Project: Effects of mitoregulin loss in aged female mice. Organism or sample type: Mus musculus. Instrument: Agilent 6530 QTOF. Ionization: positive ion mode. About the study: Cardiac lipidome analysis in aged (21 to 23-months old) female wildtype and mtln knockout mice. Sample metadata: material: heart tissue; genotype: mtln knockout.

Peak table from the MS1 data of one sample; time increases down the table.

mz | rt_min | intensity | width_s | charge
787.459 | 0.81 | 5.6e3 | 12 | 1
773.442 | 0.81 | 5.3e3 | 10 | -
309.540 | 0.81 | 4.0e3 | 4 | 3
593.323 | 0.81 | 3.7e3 | 9 | 1
482.330 | 0.81 | 3.5e3 | 14 | -
352.183 | 0.81 | 3.2e3 | 6 | -
284.185 | 0.81 | 2.7e3 | 6 | -
950.536 | 0.81 | 2.7e3 | 6 | -
506.806 | 0.81 | 2.2e3 | 11 | -
357.108 | 0.81 | 2.1e3 | 4 | -
298.101 | 0.81 | 2.0e3 | 7 | -
782.543 | 0.81 | 1.9e3 | 7 | -
498.210 | 0.82 | 1.9e4 | 8 | 1
244.222 | 0.82 | 9.5e3 | 4 | -
621.379 | 0.82 | 8.4e3 | 9 | 1
397.797 | 0.82 | 7.9e3 | 14 | 2
242.090 | 0.82 | 5.9e3 | 10 | -
260.187 | 0.82 | 5.5e3 | 12 | -
482.237 | 0.82 | 5.4e3 | 10 | -
413.935 | 0.82 | 3.7e3 | 15 | 3
256.093 | 0.82 | 2.9e3 | 19 | -
642.254 | 0.82 | 2.8e3 | 9 | -
292.249 | 0.82 | 2.5e3 | 4 | -
305.137 | 0.82 | 2.4e3 | 8 | -
635.367 | 0.82 | 2.0e3 | 6 | -
253.103 | 0.82 | 1.9e3 | 6 | -
305.535 | 0.82 | 1.8e3 | 12 | -
365.921 | 0.84 | 1.4e4 | 15 | -
474.270 | 0.84 | 1.2e4 | 9 | 1
416.229 | 0.84 | 8.0e3 | 9 | 1
604.297 | 0.84 | 5.6e3 | 10 | -
366.589 | 0.84 | 4.5e3 | 16 | -
286.200 | 0.84 | 4.3e3 | 7 | -
750.527 | 0.84 | 2.3e3 | 11 | -
542.241 | 0.84 | 2.2e3 | 6 | -
794.584 | 0.84 | 2.1e3 | 7 | -
321.893 | 0.84 | 2.0e3 | 11 | -
449.255 | 0.84 | 2.0e3 | 4 | -
370.265 | 0.84 | 1.8e3 | 4 | -
541.355 | 0.84 | 1.7e3 | 6 | -
